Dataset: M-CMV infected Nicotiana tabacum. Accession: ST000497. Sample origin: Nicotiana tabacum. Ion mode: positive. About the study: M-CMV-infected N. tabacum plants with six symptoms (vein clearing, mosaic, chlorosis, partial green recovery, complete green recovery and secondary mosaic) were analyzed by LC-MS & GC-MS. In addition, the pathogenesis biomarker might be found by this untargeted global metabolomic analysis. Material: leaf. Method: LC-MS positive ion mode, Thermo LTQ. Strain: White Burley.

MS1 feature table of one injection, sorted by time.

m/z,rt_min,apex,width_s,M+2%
325.3,3.00,1.0e4,1,-
369.2,3.00,3.1e4,2,-
351.2,3.00,1.4e4,4,-
290.0,3.00,1.3e4,6,-
166.1,3.01,4.1e4,3,-
262.9,3.01,2.3e4,3,-
346.2,3.01,2.3e4,3,-
386.5,3.01,2.1e4,3,-
409.3,3.02,4.6e4,2,-
207.1,3.02,2.4e4,2,-
469.4,3.02,1.1e4,4,-
403.3,3.02,9.9e3,3,-
387.2,3.02,3.9e4,3,-
464.2,3.02,2.0e4,2,26
220.2,3.02,2.0e4,2,-
313.3,3.02,1.3e4,7,-
605.0,3.02,1.2e4,3,-
659.4,3.02,1.0e4,3,-
559.4,3.03,3.2e4,2,-
414.1,3.03,2.8e4,2,-
415.1,3.03,2.7e4,2,26
214.1,3.03,1.8e4,2,-
462.3,3.03,1.0e4,7,-
355.7,3.03,9.8e3,4,-
330.2,3.03,9.7e3,7,-
142.1,3.04,3.8e4,2,-
213.1,3.04,2.3e4,3,-
554.0,3.04,2.2e4,2,-
437.4,3.04,1.6e4,2,-
505.4,3.04,1.6e4,2,-
525.3,3.04,1.3e4,3,25
454.3,3.04,1.2e4,2,-
444.8,3.04,1.0e4,8,-
429.4,3.04,8.5e3,10,-
443.5,3.05,3.8e4,2,-
405.5,3.05,3.5e4,3,-
605.9,3.05,2.5e4,2,22
509.4,3.05,2.1e4,2,-
190.1,3.05,1.8e4,13,-
260.2,3.05,1.5e4,3,-
